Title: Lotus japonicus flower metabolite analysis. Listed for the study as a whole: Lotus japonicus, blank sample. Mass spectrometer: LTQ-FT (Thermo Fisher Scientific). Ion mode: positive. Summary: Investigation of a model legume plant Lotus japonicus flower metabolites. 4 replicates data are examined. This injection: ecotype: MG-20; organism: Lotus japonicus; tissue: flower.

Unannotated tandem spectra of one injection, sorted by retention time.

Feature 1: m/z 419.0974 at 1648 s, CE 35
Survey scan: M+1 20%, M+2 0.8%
287.1094 100
288.0693 5

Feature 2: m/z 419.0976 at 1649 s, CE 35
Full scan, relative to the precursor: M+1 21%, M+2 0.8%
287.0641 100
288.2131 4

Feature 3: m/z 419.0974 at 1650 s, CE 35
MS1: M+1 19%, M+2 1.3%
287.1453 100
288.2433 4

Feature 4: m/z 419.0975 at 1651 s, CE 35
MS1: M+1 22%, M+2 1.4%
287.0890 100
288.1144 4

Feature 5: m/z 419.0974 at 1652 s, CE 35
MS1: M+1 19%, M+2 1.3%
287.1567 100
288.1638 4

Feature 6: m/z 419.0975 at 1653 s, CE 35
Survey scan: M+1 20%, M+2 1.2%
287.1247 100
288.1277 3

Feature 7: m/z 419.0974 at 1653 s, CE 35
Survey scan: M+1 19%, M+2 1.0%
287.1052 100
288.2139 4
239.0782 1

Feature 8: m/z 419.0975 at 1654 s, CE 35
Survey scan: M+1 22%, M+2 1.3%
287.0805 100
288.0947 3
239.1640 1
401.0093 1

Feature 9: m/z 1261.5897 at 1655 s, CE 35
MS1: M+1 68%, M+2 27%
1115.3049 100
953.1488 92
791.0765 69
755.2206 62
773.0247 54
597.2191 52
615.1409 50
453.3447 29
579.1456 18
1114.6998 17
435.3829 16
1099.0205 13
777.1519 13
761.1187 12
611.4432 9
471.0985 9
567.2652 8
923.2930 8
936.8661 7
407.2767 5
423.3570 4
759.0006 4
790.1537 4
629.2231 4
395.4215 3
610.7306 3
919.2466 2
775.6365 2

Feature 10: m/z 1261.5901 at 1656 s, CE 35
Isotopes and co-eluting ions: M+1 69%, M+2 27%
1115.1217 100
953.0911 98
791.0024 65
773.0308 54
755.2955 49
615.0363 49
597.0525 47
453.3677 22
435.4034 22
1099.0188 15
579.2311 12
776.9117 12
611.3344 12
761.0641 11
471.2855 9
567.3458 5
922.9139 5
936.9312 5
647.1814 4
772.1603 4
629.2480 4
934.7992 3
593.0452 3
423.3974 3
565.3304 3
918.7797 2
407.3230 2
395.3565 2

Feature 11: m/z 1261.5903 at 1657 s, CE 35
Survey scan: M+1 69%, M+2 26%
953.1572 100
1115.2865 100
755.2495 70
597.0818 62
791.2435 55
615.0928 51
773.1139 49
453.2379 31
1099.0248 23
579.0472 19
435.4045 19
777.0676 19
952.5321 18
790.6232 16
471.2440 13
1114.6368 12
611.4202 10
937.1388 10
407.3173 8
761.3195 6
772.2856 6
567.0244 5
614.4725 4
760.6216 4
423.3498 4
629.1851 4
646.9666 3
395.3278 3

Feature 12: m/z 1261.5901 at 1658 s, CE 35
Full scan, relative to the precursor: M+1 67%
953.0758 100
1115.2147 94
615.0808 58
755.2290 55
597.1708 50
791.3173 48
773.2153 44
790.6327 27
453.3523 23
1099.0750 18
435.3596 16
471.1465 16
579.2992 16
777.0576 14
611.2720 10
760.8915 9
772.5216 9
407.3958 8
923.1515 6
1114.5378 6
567.2366 5
937.2665 5
629.1506 4
936.5851 3
425.3730 3
935.2025 3
423.4026 3
395.3593 3

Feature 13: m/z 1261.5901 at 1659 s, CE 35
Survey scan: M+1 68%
1115.2053 100
953.1305 87
755.2428 64
791.2534 54
615.0641 49
772.9259 48
597.1812 44
453.4892 22
435.4542 19
1099.1862 16
579.2997 16
777.3746 11
790.5903 10
611.4647 10
761.2311 10
471.2180 9
937.1711 8
407.3163 7
1098.5258 6
923.2534 5
629.2518 5
776.7622 4
919.0112 3
452.8633 3
423.3331 3
565.5780 3
725.1158 3
647.0975 2

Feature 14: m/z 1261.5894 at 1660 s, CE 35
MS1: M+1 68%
953.0730 100
1115.0962 92
791.0746 78
755.2526 57
773.1740 57
615.1359 48
597.2382 45
453.4320 24
1099.0201 21
435.4214 19
777.0940 13
579.1290 13
761.2105 10
611.2227 8
567.2059 8
471.3309 6
936.9017 6
772.3767 5
923.0972 5
423.3892 4
629.2659 3
775.5962 3
934.9718 3
919.3154 3
593.3700 3
452.8116 3
646.8475 3
809.1392 2

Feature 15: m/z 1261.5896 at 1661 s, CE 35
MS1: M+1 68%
1115.1323 100
953.0997 94
791.1411 73
615.1833 72
755.3737 64
773.0005 63
597.1020 60
453.3378 28
1099.0160 27
435.3842 21
579.1683 14
790.5385 13
471.2615 13
777.2195 13
936.9292 11
754.7252 10
923.1705 10
567.0662 9
611.4180 9
761.2595 8
1114.4166 6
629.3198 4
407.2998 4
593.3062 4
395.2990 4
647.2278 4
389.2979 4
918.7722 3

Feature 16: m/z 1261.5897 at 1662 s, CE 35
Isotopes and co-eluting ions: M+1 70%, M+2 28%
953.0654 100
1115.0555 91
790.9934 82
755.1532 73
615.1160 63
773.0292 57
597.1539 53
453.2239 26
435.3705 18
761.1331 15
579.4379 13
471.1818 12
611.3815 10
1098.6766 10
1099.3234 10
777.1859 9
936.9847 8
566.9874 6
775.8005 5
629.1771 5
407.3318 5
772.3420 5
395.3019 5
389.4265 4
578.8206 4
647.0455 4
565.4014 4
423.3186 4

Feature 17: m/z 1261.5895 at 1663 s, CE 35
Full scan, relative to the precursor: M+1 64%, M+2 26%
791.0040 100
1115.1500 96
953.1340 95
772.9722 65
755.2842 58
597.1899 53
615.3296 48
453.3181 28
435.2422 21
614.7166 16
777.0663 14
952.4293 13
470.9467 12
579.3778 12
761.1158 12
1099.3257 9
611.4507 9
1098.7142 8
937.1071 7
567.1786 6
629.0669 6
407.2722 5
923.1603 5
423.3826 5
578.7280 4
759.2817 4
565.3969 4
646.7599 3

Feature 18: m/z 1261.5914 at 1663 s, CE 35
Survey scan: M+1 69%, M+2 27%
953.1855 100
791.0958 92
1115.1102 80
755.2402 72
597.0774 62
615.0863 49
773.2643 45
1098.9980 29
435.3347 28
453.3668 27
611.3368 16
777.0787 16
772.6213 14
579.2640 13
471.3566 12
937.0176 11
761.1762 10
565.4753 8
567.2118 8
1114.4930 7
395.3514 6
389.3828 5
628.9823 5
952.0256 4
407.3885 4
922.8723 4
1081.3395 3
647.2119 3

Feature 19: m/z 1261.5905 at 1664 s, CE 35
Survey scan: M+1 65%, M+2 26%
953.0702 100
1115.2930 88
791.0909 85
755.3239 59
615.2235 55
773.2351 50
597.0079 47
453.2562 24
1099.1550 21
772.6145 17
435.4500 16
761.1011 13
579.2385 12
611.2791 12
776.9316 10
937.1355 9
1114.6534 7
923.2635 7
754.6740 6
629.0952 6
395.1825 5
1098.5116 5
471.3593 5
567.3878 5
423.3433 4
1081.0087 4
389.4632 4
565.3290 4

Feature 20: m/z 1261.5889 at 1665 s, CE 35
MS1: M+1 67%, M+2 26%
953.0953 100
1115.0851 88
791.0330 82
615.1309 55
597.2410 53
755.2156 52
773.1415 52
453.3368 26
435.4084 18
1099.1913 16
579.1923 14
611.2863 14
761.2216 13
471.2658 10
777.4604 8
772.2720 8
923.3635 7
776.8016 7
629.1941 6
775.5356 5
1098.5251 5
567.3321 5
918.8142 4
423.3843 4
596.5970 4
395.3104 3
937.3905 3
1241.6080 3

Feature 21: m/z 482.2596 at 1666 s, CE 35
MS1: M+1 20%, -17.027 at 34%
447.2161 100
464.9707 40
285.1937 15
464.3569 10
302.9602 3
319.0502 2

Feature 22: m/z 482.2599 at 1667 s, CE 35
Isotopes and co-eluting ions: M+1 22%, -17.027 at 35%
447.1467 100
464.9259 48
285.1237 16
464.1810 6
303.0024 5
319.1045 1

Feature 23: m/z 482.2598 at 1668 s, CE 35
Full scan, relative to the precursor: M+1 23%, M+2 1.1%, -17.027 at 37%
447.2102 100
464.7622 56
285.2321 17
303.0785 3

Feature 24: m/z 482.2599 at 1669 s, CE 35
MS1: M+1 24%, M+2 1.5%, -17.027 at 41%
447.2347 100
464.8869 46
285.2944 14
464.2390 10
303.0814 4

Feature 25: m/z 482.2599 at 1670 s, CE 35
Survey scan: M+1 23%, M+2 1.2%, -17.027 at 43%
447.2033 100
464.8722 45
285.2273 15
464.1595 10
303.1465 3

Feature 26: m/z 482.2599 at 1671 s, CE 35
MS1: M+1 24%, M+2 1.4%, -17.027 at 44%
447.2249 100
464.8054 49
285.2419 14
303.1057 3

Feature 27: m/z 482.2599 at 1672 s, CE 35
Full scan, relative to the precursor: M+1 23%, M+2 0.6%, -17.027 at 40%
447.3477 100
464.8095 48
285.2815 14
303.0463 4

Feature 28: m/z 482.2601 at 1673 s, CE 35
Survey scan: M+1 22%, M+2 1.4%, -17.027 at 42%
447.1639 100
464.8575 42
285.2598 15
464.2127 10
303.1136 3

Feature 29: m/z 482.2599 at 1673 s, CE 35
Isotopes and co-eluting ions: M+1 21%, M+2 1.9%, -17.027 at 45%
447.3020 100
464.8462 46
285.2000 15
464.1555 8
302.9818 3
302.3361 1

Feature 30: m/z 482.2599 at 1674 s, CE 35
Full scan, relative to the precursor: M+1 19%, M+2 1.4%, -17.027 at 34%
447.1873 100
464.7876 50
285.1580 13
302.8913 5
302.1201 2
319.1389 1
437.1963 1

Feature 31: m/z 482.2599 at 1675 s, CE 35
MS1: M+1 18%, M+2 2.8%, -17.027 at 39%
447.2494 100
464.9171 41
464.1931 16
285.2370 15
302.0849 11
303.0241 6
301.0582 5
437.4349 3
319.1849 3
462.7107 1
436.3760 1

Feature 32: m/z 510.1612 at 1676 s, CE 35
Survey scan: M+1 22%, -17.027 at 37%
331.1191 100
492.7073 11
285.1993 3
491.8274 3
301.1314 2

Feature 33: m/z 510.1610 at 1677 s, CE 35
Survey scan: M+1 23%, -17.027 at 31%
331.1405 100
492.7606 11
301.1380 3
491.9815 3
285.2096 2
302.1483 1

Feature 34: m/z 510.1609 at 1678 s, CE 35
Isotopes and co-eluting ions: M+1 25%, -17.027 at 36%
331.0996 100
492.5845 12
301.1258 6
491.8042 3
302.0688 2
285.2919 2

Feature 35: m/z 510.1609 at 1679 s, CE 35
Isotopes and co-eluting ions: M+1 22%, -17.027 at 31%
331.1392 100
492.5361 13
301.1185 9
302.0916 4
491.5110 2
285.2650 1

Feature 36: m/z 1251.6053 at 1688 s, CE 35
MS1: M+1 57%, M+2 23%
455.2552 100
473.1174 92
973.2783 86
1105.3190 82
635.1435 77
1119.0680 77
437.2806 61
780.9404 47
619.0297 36
613.2626 31
631.2291 27
648.9034 23
810.7347 21
792.7468 20
634.4637 18
811.3723 17
425.2684 15
419.3207 15
1089.2495 12
795.0627 11
397.4260 9
583.1910 9
601.1432 8
939.0736 7
957.3308 7
1070.9604 7
616.8983 7
955.3552 6

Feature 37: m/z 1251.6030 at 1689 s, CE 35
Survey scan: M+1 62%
455.2105 100
473.2052 70
1118.9888 66
973.0543 63
437.3059 61
634.9492 56
1104.8895 44
780.8881 33
613.2191 32
648.9084 29
1105.4996 27
619.0835 27
419.2693 19
630.6055 18
793.1806 14
810.6358 14
616.9823 13
425.3047 13
811.4121 11
601.2109 11
631.2313 9
957.2089 8
397.4062 7
795.0536 7
939.2157 7
634.2141 6
1100.9772 5
595.4055 5

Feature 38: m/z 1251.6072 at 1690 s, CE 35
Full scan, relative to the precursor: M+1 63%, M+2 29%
455.2842 100
973.0819 75
1119.1565 74
437.3467 72
1105.2177 56
634.8577 47
473.1602 44
781.1111 40
619.2454 38
613.3358 38
631.2014 28
792.9317 24
617.3766 21
811.0399 21
649.1384 19
419.3699 15
472.4698 14
601.2563 11
583.1494 11
599.2523 9
763.2305 9
425.3590 9
397.3438 8
1086.9764 7
1118.4408 7
618.6112 7
775.2150 7
616.3489 7

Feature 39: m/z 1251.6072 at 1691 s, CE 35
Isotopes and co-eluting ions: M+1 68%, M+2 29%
455.3533 100
973.0623 78
1105.2555 76
437.3009 74
1119.3197 59
473.2381 51
634.9888 39
1118.6008 36
781.1675 36
618.9917 35
613.2720 31
630.9741 30
956.9110 19
617.1631 19
419.3769 19
792.9103 19
763.2661 16
1104.5244 16
811.2574 16
648.8691 13
598.9951 12
745.0495 11
425.3070 11
454.7238 10
601.2188 10
810.4645 10
421.4649 9
439.3929 9

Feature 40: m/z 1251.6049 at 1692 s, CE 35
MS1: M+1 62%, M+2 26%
455.2603 100
1118.9799 81
437.2928 73
1105.2249 65
973.2380 61
634.8864 38
619.1819 34
781.1438 31
613.2050 27
472.8226 25
419.4257 23
473.4354 17
811.1472 17
617.0850 17
630.8973 16
793.1542 15
957.1090 12
439.0895 12
421.3563 12
762.9547 11
648.7620 11
1104.5005 8
938.8187 8
484.7355 8
1100.6573 8
601.1284 8
407.0171 7
618.5123 7

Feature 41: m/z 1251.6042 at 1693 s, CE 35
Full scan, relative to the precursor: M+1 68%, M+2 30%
455.2798 100
973.0797 66
437.3038 65
1119.1566 50
613.2383 37
1105.3666 37
473.0889 32
635.0381 29
619.0823 29
781.0461 27
419.3676 22
811.0313 22
617.2997 19
631.1802 19
1104.7280 19
425.3749 17
956.9973 13
793.1088 13
1118.4999 12
439.1885 12
939.3242 11
763.0319 10
795.0238 10
599.0352 10
649.0764 10
630.5084 9
583.3133 8
745.1417 8

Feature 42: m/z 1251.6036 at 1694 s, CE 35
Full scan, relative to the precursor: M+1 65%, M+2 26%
455.3101 100
973.0624 61
1105.1312 61
437.2930 56
1119.1825 51
613.3270 36
619.1553 30
473.2447 26
634.9245 25
780.9972 25
419.2921 20
630.9005 20
792.7096 17
811.3291 13
957.0481 13
617.1437 12
939.1798 9
472.4930 9
601.3293 8
425.6586 8
599.3286 8
421.4110 8
439.3280 8
763.3057 8
793.3861 7
810.5741 7
794.9457 6
1118.4894 5

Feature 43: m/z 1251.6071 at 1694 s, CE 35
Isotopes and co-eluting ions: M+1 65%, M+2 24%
455.2753 100
1105.0829 67
973.1033 65
437.4555 61
1118.8010 40
613.2462 36
781.1423 33
473.1852 31
619.1919 27
810.8184 20
792.9509 18
617.2588 16
635.1238 14
419.4097 13
601.1231 12
631.1802 12
762.8668 11
436.8359 10
795.1140 10
1119.4622 10
648.9795 10
956.8157 10
439.4807 10
599.4022 10
1101.1975 9
1231.6165 8
471.9772 8
1104.0944 7

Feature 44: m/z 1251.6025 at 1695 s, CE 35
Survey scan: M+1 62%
455.2510 100
973.1349 80
437.2695 75
1105.2637 72
473.2014 46
613.3030 43
1119.2291 42
619.2505 29
635.0233 25
780.9741 24
617.1822 17
439.3311 17
1118.4133 17
630.9752 16
956.9402 16
419.5106 14
792.9380 12
811.1125 12
762.9222 11
1100.8271 11
1088.3420 9
425.3134 9
1217.4503 9
1103.1779 8
648.8583 8
397.4184 8
1090.3546 8
766.9039 7

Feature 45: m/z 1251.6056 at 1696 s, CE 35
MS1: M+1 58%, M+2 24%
455.3097 100
437.3745 78
1105.1860 76
973.1936 68
473.1763 46
1118.9612 41
613.3225 34
781.1639 30
635.0543 28
617.3073 26
619.0819 21
631.0659 18
439.3304 16
763.1427 15
599.2252 14
811.1302 14
419.3828 14
649.0200 13
1118.1893 13
425.4304 12
1104.0682 11
1217.6115 11
778.3679 9
1102.8821 9
925.1216 9
792.4185 9
1070.1669 9
583.1483 8

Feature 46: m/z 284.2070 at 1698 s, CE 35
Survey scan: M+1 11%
239.1395 100
240.1857 8
133.0718 3
177.1270 2
88.9515 2
267.1626 1

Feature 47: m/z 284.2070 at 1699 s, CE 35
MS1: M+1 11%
239.0942 100
240.0978 7
133.1195 3
177.1732 2
89.0335 1

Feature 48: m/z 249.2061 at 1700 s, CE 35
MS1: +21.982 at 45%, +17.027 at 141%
172.9859 100
114.9123 32
117.0521 12
175.0291 8
174.0585 6
100.9335 5
231.0548 5
115.9569 1
229.9122 1
190.9820 1
133.0349 1

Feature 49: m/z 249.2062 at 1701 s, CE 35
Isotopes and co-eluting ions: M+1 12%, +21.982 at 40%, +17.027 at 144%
172.9789 100
114.9263 31
117.1115 11
175.0124 7
231.0191 5
101.0838 4
173.9220 3
230.1680 2
133.0119 1

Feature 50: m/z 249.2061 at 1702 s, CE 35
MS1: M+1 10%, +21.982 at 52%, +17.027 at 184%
173.0365 100
114.9422 31
117.0525 11
100.9901 6
175.0726 6
174.1204 5
231.1338 4
116.0456 2
230.1550 1
232.1296 1
133.0723 1

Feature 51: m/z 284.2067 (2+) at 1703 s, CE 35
239.1713 100
240.2231 8
268.1870 3
133.0831 2
177.0150 2
267.1518 2
165.0937 1
